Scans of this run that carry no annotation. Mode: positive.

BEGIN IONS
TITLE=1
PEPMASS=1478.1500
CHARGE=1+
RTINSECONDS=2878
706.6438 60
718.6599 587
720.6277 390
732.5915 628
734.6621 117
744.6560 129
746.6048 999
758.6575 237
760.6880 842
772.6468 133
774.7115 127
817.7500 46
915.6855 92
1419.1952 133
END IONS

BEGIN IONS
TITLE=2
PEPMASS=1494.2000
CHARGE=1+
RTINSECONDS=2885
720.5864 98
721.6552 67
734.6122 64
746.6213 549
747.6299 999
748.6395 659
760.6720 123
761.6304 175
762.6532 114
772.6803 62
773.6802 125
774.6874 83
930.7218 74
1435.1212 92
END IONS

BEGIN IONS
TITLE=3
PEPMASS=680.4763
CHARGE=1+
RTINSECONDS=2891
184.1145 172
294.2130 57
340.1616 106
441.3877 80
535.6660 62
538.5800 62
539.5306 93
561.6706 131
568.2190 157
583.4495 79
610.7835 57
624.4398 179
662.6166 577
663.4913 999
END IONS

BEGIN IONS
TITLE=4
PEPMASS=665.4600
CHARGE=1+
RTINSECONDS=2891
552.3989 55
553.3571 127
608.4713 213
609.4208 999
610.1519 43
END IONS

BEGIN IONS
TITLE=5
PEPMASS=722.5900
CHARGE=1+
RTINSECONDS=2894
184.0726 999
185.0763 281
186.0770 119
END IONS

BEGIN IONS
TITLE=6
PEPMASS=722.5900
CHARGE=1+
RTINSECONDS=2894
184.0052 999
184.9946 326
185.9841 125
364.2050 33
663.4698 132
END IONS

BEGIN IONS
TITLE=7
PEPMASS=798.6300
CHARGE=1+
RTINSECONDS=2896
184.0080 999
184.9873 197
185.9936 48
657.5768 114
664.4875 125
675.6359 41
739.4896 31
755.5236 363
END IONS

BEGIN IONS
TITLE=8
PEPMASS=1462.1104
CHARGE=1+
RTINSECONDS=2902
716.6182 339
718.6201 982
720.7329 92
732.6460 181
742.6566 69
744.5940 999
746.6544 575
758.6620 78
760.7660 57
772.7316 70
899.7448 56
901.7544 55
927.7164 130
1403.1965 126
END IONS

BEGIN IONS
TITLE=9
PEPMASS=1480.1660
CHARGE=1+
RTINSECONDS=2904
719.8162 55
720.6257 999
733.7342 32
734.6249 292
746.6394 266
747.6107 59
748.6091 73
760.6193 709
761.6442 59
762.6210 33
774.6244 136
903.6652 30
943.7194 107
1421.1328 81
END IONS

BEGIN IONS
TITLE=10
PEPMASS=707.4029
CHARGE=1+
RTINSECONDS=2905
184.0123 999
184.9907 155
321.9907 259
333.3341 219
351.3240 871
566.5194 52
609.5995 43
689.5767 89
690.3903 525
END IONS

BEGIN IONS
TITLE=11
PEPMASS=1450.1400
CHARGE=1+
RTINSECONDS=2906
690.6976 249
703.5798 170
704.6825 651
706.6331 131
718.6826 550
720.7310 124
732.6123 401
734.7235 113
744.5576 327
746.6940 999
747.7006 368
760.6736 289
929.7109 149
930.7651 183
END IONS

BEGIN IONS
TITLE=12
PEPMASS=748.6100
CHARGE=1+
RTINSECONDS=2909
184.0203 999
185.0019 272
186.0130 104
364.2362 48
END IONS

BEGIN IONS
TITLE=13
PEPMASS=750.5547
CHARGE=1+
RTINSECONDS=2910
184.0322 155
185.0365 85
186.0427 48
266.3024 35
359.2244 99
361.2604 138
364.2584 999
365.2354 53
387.2950 425
390.2775 530
392.3052 310
609.5323 163
707.5244 260
732.5707 260
END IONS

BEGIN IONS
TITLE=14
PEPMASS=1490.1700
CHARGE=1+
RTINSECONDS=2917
718.7186 97
720.6407 343
744.6364 618
745.6627 43
746.6534 999
758.6176 134
760.6700 112
770.6380 300
772.6431 149
784.6481 44
927.6482 57
929.8430 47
953.7853 37
1431.2335 108
END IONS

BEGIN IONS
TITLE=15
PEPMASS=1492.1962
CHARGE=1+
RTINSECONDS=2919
720.6804 90
732.5245 37
745.6290 32
746.6198 999
747.6019 55
760.6346 203
772.6469 130
929.7054 77
1433.1566 49
END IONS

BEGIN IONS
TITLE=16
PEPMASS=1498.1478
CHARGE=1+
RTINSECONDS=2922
723.6809 628
734.6398 466
737.5910 489
748.6521 439
749.6576 891
751.8055 702
762.6193 580
763.7708 743
776.7815 406
791.5584 446
796.6470 999
919.1923 556
945.5870 702
1438.9224 456
END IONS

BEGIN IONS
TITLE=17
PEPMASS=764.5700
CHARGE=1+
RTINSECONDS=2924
102.1274 65
184.0727 999
185.0762 246
186.0770 200
187.0802 38
387.2872 125
END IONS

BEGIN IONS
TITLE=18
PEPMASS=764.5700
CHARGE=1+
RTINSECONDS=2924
184.0419 495
185.0271 162
186.0373 116
280.3277 35
359.2240 87
378.2608 999
387.2810 410
392.3001 57
404.3055 68
406.3179 375
579.5817 76
623.5621 583
705.5583 30
746.6097 218
END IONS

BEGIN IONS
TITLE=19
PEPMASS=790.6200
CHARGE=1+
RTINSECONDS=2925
184.0289 999
185.0223 234
186.0217 75
406.3143 43
605.5904 69
649.5692 113
747.5167 36
END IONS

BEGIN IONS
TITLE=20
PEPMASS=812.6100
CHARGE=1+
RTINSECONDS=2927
184.0239 999
184.9584 50
627.5600 565
752.5824 111
753.5699 68
END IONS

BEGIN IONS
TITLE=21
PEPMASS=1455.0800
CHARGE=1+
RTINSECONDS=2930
720.6493 894
721.6401 757
722.7097 81
723.5595 68
734.6280 999
735.7061 845
736.7023 77
747.5331 69
748.6687 312
749.6481 111
904.5266 67
917.7102 74
918.8011 78
1396.2059 246
END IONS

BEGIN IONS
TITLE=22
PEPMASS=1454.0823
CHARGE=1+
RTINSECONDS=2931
707.7484 47
708.5771 48
719.7784 63
720.6644 999
721.6010 115
722.7124 99
733.6486 96
734.6029 844
735.6366 56
746.7339 83
747.6252 98
748.6832 134
917.6993 81
1395.1914 57
END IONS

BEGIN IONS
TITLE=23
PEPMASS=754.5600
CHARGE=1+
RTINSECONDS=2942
361.2692 149
362.2755 265
363.2675 163
392.3107 634
393.2959 999
394.2997 577
613.5629 130
736.5880 307
END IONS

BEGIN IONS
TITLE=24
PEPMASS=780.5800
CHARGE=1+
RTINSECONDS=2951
184.0511 64
387.3181 229
388.3199 434
389.3181 296
392.3230 689
393.3124 999
394.3094 500
419.3227 87
420.3435 59
638.6760 56
639.6241 421
721.5463 55
761.6437 64
762.6269 328
END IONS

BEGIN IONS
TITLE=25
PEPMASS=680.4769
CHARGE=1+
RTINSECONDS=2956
184.0471 94
185.1650 45
500.5762 78
537.6710 85
538.6400 102
539.5798 999
568.3564 67
583.5691 47
620.5684 52
623.3994 56
624.5148 633
662.5200 314
663.4855 207
671.4215 44
END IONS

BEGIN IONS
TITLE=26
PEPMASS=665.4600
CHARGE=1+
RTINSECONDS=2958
552.3604 59
553.3468 127
608.4663 215
609.4104 999
610.1111 40
END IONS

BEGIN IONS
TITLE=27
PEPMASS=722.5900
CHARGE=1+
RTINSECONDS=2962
184.0726 999
185.0763 270
186.0770 123
END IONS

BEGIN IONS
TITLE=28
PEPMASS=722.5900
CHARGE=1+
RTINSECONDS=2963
184.0145 999
185.0171 321
185.9952 132
359.2449 40
364.2518 148
663.4633 171
705.4532 40
END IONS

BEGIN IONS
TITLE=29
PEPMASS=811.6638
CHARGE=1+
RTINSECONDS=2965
184.0320 999
184.9197 53
627.5954 97
628.5763 121
751.5819 571
752.5717 714
793.7261 210
END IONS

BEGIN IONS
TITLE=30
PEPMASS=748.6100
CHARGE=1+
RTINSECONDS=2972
184.0362 999
185.0038 278
186.0225 102
364.2732 130
385.2830 43
END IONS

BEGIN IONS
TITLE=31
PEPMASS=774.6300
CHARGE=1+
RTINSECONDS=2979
184.0159 999
184.9880 163
186.0001 51
385.2576 30
390.2698 83
414.2958 36
633.5637 92
651.5794 39
731.5242 451
END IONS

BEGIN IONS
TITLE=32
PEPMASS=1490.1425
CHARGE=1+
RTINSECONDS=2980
718.6570 321
720.6725 97
732.5878 210
744.6087 561
745.6636 75
746.6533 999
758.6765 243
760.6671 97
770.6329 111
772.6500 506
784.8363 59
786.6464 57
955.7471 83
1431.4814 64
END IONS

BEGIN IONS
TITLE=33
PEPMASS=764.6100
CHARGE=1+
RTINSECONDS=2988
124.9993 39
184.0726 999
185.0762 246
186.0769 108
END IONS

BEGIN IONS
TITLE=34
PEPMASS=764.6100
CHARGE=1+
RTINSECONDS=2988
184.0236 999
185.0101 285
186.0259 116
623.5545 38
END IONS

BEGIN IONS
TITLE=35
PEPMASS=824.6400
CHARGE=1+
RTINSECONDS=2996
184.0236 999
185.0005 161
186.0077 48
625.6315 48
639.5701 66
683.7096 99
765.5985 50
806.5057 34
807.5232 141
END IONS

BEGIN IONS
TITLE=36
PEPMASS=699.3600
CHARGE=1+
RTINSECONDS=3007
305.2475 100
307.3652 56
323.2936 444
324.3410 212
325.3021 262
340.0537 75
341.0438 40
341.9440 103
682.2742 999
END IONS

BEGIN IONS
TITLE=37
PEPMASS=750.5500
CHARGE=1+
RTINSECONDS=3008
184.0049 88
185.0272 45
266.2455 30
359.2542 104
361.2390 134
364.2383 999
365.2517 46
387.2707 457
390.2626 534
392.2628 335
609.5216 173
707.5292 236
732.5622 292
END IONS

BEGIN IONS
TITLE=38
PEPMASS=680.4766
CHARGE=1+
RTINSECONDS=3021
184.0133 103
311.2668 669
323.3195 88
369.3832 119
370.3513 72
500.5777 41
537.4488 112
539.6841 56
568.3640 93
608.5325 43
623.5949 62
624.4235 999
662.5477 409
663.5788 220
END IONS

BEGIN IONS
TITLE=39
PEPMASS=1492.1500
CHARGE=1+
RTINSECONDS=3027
720.6133 131
732.5825 449
734.6230 93
745.6530 76
746.6293 999
747.6001 118
760.6176 646
772.7604 133
774.6885 94
788.7939 73
929.6628 73
971.8390 67
972.7244 63
1433.1622 111
END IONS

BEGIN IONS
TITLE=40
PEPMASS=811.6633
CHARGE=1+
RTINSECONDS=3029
184.0229 999
184.8873 41
627.6245 41
628.5663 99
751.5359 262
752.5570 588
753.5228 32
793.6743 216
END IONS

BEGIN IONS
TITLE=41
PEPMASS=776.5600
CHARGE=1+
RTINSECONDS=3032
184.0144 309
185.0152 44
385.2613 353
387.2861 42
390.2736 111
392.2902 999
591.5646 49
635.5779 65
733.5306 55
758.5833 168
END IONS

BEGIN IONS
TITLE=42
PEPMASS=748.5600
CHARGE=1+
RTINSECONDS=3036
184.0316 157
185.0423 40
364.2510 63
605.6000 90
606.6416 139
607.5892 999
608.2118 33
END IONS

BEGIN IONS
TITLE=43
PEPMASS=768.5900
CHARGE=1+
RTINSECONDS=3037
184.0082 198
627.5640 999
628.3369 36
709.5575 78
725.5379 235
END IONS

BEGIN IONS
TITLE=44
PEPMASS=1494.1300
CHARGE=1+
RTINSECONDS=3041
706.6243 199
720.7192 95
732.5747 273
733.6646 142
734.6112 984
746.6146 254
747.6323 312
748.6443 372
760.6313 999
761.6268 199
762.6196 312
774.6348 178
788.6584 339
1435.1047 135
END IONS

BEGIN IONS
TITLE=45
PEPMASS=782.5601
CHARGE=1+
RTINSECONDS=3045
183.9891 592
599.5394 155
613.5777 39
627.5621 86
639.6072 42
640.6179 95
641.5909 695
723.5068 999
724.2923 48
END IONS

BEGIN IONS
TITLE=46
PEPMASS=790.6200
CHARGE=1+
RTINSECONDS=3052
184.0381 999
185.0337 239
186.0219 75
406.3228 47
605.5914 164
610.6478 45
649.5446 55
END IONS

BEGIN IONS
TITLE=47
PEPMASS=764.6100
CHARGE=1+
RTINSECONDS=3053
184.0726 999
185.0761 243
186.0769 122
END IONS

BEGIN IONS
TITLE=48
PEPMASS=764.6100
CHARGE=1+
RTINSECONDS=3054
184.0086 999
185.0038 300
186.0283 152
378.2729 196
387.2895 75
579.5688 36
584.5998 30
623.5234 335
746.5488 45
END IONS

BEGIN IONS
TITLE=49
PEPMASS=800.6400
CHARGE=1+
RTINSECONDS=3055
184.0276 999
185.0142 178
186.0448 44
659.6094 67
757.5598 183
END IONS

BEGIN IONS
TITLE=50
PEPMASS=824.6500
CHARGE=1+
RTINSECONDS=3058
183.9969 999
184.9526 88
681.5763 49
682.6263 111
683.5970 828
684.2324 30
765.5355 36
807.4453 34
END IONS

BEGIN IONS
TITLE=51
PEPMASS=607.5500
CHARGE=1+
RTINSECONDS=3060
265.2480 86
266.2446 88
267.2607 55
268.2555 35
495.3034 100
551.3571 999
552.0580 46
END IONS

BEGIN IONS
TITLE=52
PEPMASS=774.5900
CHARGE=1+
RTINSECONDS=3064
184.0204 999
184.9756 112
385.2899 33
390.2835 94
605.5902 30
632.6144 35
633.6144 291
731.5507 83
END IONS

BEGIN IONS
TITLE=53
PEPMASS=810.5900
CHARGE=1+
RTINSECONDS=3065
184.0457 738
185.0180 34
625.5809 92
627.5709 176
655.5905 43
669.6176 80
750.5991 105
751.5891 999
752.5500 53
END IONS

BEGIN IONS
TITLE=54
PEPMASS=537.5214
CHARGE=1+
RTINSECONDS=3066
127.1063 83
141.0875 108
155.0941 168
169.1254 90
225.1957 268
239.1904 119
263.2433 178
281.2047 764
282.1373 144
297.2659 202
481.2724 69
504.0864 270
520.0991 999
521.1151 208
END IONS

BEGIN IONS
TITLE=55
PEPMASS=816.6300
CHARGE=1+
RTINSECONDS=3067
184.0039 999
185.0126 208
185.9934 57
432.3450 41
631.5930 401
757.5165 185
773.5356 36
END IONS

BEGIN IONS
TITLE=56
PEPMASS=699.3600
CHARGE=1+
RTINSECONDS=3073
281.3506 36
305.2779 155
306.3703 46
323.3263 591
325.3286 366
340.0482 56
341.1164 114
342.1447 126
643.4896 57
681.5842 230
682.3876 999
END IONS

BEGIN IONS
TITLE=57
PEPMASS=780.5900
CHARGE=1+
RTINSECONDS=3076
364.2632 557
388.3191 104
389.3194 98
390.2947 279
391.3366 105
392.3147 247
393.3112 268
394.3020 140
417.3472 318
418.3051 117
421.3425 70
639.6277 999
721.5371 61
762.6257 250
END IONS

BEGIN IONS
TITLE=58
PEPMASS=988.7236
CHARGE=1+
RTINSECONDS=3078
603.5894 121
628.7216 83
638.5594 184
646.7119 138
664.7708 126
717.8349 76
726.6132 64
731.7117 75
808.7753 82
933.4966 63
952.2026 140
953.8691 109
970.7773 999
972.1318 161
END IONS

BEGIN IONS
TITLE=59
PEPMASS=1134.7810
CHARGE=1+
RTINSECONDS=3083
630.6780 373
648.7960 46
792.7748 76
954.8582 107
972.7369 109
1116.8156 999
END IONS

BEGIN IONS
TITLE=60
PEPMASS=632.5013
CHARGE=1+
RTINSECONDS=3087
264.2292 119
265.2263 297
266.2304 102
293.2868 236
341.2957 124
349.3163 110
447.2033 319
503.2764 999
558.7151 126
559.4694 316
577.4186 423
613.6985 214
614.7661 530
615.5256 512
END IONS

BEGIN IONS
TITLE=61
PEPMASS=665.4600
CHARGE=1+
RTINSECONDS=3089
184.0723 37
327.2273 75
439.2001 56
440.2047 202
441.2070 200
495.2642 101
496.2666 679
497.2697 999
552.3292 252
553.3325 608
608.3936 38
609.3939 218
665.4513 38
END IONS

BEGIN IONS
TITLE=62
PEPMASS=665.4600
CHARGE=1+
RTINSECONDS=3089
552.3598 57
553.3536 125
608.4556 218
609.4143 999
END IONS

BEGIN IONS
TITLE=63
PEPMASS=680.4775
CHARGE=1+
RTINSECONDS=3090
184.0921 204
185.0957 40
309.3361 36
311.3716 95
441.3925 40
567.4890 69
568.3750 99
623.5369 104
624.4072 999
625.3661 52
644.5937 42
645.3504 50
662.6103 807
663.4772 254
END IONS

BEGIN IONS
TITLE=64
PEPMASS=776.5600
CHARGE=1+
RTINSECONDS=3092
184.0099 277
185.0042 33
385.2524 374
387.2690 49
390.2684 121
392.2654 999
392.9107 41
591.5589 87
635.5715 89
733.5281 124
758.5630 175
END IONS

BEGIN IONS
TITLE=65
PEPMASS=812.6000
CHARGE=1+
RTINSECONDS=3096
184.0196 924
185.0005 62
627.5662 999
628.5571 57
725.5531 35
752.5635 263
753.5550 142
794.6981 53
END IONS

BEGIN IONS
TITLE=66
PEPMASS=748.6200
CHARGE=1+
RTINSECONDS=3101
183.9982 999
184.9961 227
185.9989 81
364.2075 351
385.2514 137
605.5824 82
606.5594 115
607.5812 942
730.5472 72
END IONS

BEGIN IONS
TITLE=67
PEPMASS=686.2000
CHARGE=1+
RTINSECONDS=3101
149.0443 406
221.0835 427
225.0423 377
239.0942 226
285.0085 269
341.0164 408
342.0168 244
343.0148 456
355.0685 439
357.0662 464
359.0270 888
360.0276 527
361.0245 999
431.0853 332
END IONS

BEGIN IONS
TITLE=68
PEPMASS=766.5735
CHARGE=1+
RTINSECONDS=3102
184.0413 232
361.2625 243
378.2602 62
389.2938 30
406.2916 999
406.9371 43
625.5508 714
707.5256 96
748.6089 152
END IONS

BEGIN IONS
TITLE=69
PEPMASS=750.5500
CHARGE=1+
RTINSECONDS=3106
184.0211 66
359.2416 92
361.2668 133
364.2500 999
365.2839 58
387.2736 449
390.2556 539
392.2769 323
609.5864 208
707.5302 51
732.5689 279
END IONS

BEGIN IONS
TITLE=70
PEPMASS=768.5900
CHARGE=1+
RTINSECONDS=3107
184.0121 185
627.5313 999
628.2161 46
709.5336 124
725.5308 51
END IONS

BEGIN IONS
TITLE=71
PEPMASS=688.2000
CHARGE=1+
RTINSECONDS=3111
342.0296 49
342.9783 148
344.0036 69
345.0682 73
355.0555 63
356.0358 68
357.0430 240
358.0335 102
359.0339 123
429.0790 150
430.0625 228
431.0930 999
432.0910 589
433.0668 885
END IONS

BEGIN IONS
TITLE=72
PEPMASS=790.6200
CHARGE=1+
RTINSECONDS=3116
184.0351 999
185.0257 236
186.0145 75
605.5762 383
649.5634 146
731.5753 35
747.5529 40
END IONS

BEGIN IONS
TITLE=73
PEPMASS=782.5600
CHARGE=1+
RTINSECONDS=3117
184.0208 449
389.2834 63
390.3058 120
391.3130 71
392.3018 184
393.2909 267
394.3075 147
599.5363 170
602.6069 80
620.6436 41
627.5601 65
641.5948 421
723.5377 999
764.6316 101
END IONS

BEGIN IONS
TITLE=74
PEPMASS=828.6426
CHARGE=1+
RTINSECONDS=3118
184.0027 999
184.9307 37
629.5693 209
643.5778 50
666.6448 113
769.4944 61
785.6407 45
810.6520 33
END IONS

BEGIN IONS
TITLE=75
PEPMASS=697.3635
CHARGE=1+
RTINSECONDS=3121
305.2865 172
323.2967 999
323.8979 41
339.9947 238
641.5094 161
679.7559 152
680.3724 740
END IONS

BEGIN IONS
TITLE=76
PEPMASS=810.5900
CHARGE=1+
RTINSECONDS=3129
184.0186 754
625.5481 110
627.5601 165
648.6485 41
655.5908 72
669.6218 205
750.5537 149
751.5551 999
END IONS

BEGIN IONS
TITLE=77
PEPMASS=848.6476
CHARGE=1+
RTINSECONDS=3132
184.0148 999
184.8803 43
526.3577 31
580.3480 31
663.6739 86
707.6345 694
788.6199 173
789.6168 104
END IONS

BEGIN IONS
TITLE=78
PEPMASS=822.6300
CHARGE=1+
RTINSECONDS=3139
183.9969 999
184.9381 40
554.3710 55
681.5950 682
762.5933 56
763.5786 111
END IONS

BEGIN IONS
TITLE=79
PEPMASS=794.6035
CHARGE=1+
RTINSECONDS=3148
184.0411 520
614.6526 102
632.6559 43
639.6273 59
653.5817 430
735.5656 999
736.3474 39
END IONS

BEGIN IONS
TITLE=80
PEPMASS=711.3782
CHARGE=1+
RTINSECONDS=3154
319.2938 208
337.3133 999
339.9524 212
655.4868 95
694.2493 776
END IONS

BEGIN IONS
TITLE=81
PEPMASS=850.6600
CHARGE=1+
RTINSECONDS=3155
184.0252 999
184.9830 139
651.6406 58
709.6446 104
END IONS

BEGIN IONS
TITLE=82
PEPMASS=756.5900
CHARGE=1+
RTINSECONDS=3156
339.2985 55
364.2850 30
367.3484 273
390.2872 999
392.2778 54
393.3010 85
394.2991 51
418.3240 311
615.6226 121
697.5349 44
738.6227 190
END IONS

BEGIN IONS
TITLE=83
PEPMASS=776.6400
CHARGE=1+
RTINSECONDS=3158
184.0362 999
185.0073 289
186.0252 101
385.2481 227
387.2716 31
390.2776 86
392.2709 620
591.6290 50
635.5477 45
733.5911 58
758.5573 115
END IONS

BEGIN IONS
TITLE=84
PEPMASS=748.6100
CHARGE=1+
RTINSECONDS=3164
184.0394 999
185.0246 149
186.0203 48
364.2603 125
385.2911 51
607.6089 136
END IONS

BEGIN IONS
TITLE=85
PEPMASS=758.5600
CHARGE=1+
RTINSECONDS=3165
184.0474 999
368.3090 47
390.2805 113
391.2838 168
392.2773 90
418.3176 34
419.3143 58
420.3035 40
596.6278 139
617.5917 84
740.6156 60
END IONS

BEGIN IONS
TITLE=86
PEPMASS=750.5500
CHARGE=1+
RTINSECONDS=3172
184.0510 423
185.0349 120
186.0521 51
359.2494 73
361.2713 113
364.2720 999
365.2438 65
366.2906 37
387.2978 449
390.2947 504
392.3167 280
609.5238 168
707.5649 32
732.5638 266
END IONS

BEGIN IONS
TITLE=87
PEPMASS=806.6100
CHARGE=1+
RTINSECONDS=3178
184.0374 129
361.2682 159
385.2895 49
386.2977 84
387.2990 53
392.2919 932
415.3332 482
418.3209 96
420.3395 194
421.3387 293
422.3458 131
446.3405 999
665.6274 246
788.6338 328
END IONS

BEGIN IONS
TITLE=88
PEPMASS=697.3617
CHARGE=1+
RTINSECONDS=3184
305.2544 179
323.2780 987
339.9957 248
585.4878 67
641.4733 682
678.9645 55
680.2369 999
END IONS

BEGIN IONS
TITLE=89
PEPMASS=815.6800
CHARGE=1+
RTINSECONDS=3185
184.0290 999
185.0224 198
186.0019 66
630.5826 49
796.7212 77
797.7468 184
END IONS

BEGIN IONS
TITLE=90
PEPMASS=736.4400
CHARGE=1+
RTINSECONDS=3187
184.0330 999
185.0034 250
186.0118 68
294.3604 37
321.9902 171
323.0609 58
361.3434 94
362.3575 252
379.3777 280
380.3782 795
589.6189 49
611.5709 78
612.5862 90
719.3329 547
END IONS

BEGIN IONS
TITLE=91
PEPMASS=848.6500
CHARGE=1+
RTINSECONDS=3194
184.0151 999
552.4617 55
663.7347 45
707.6315 169
788.6006 67
789.5936 79
END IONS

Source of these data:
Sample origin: Homo sapiens
Acquired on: LTQ Orbitrap Velos
Preparation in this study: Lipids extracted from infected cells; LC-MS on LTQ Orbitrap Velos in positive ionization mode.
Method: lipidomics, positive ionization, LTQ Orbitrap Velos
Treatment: icSARS-CoV delta ORF6 mutant infection
Dose: MOI 5
Strain: 2B4
Material: cells
Time: 72 h post-infection
Study: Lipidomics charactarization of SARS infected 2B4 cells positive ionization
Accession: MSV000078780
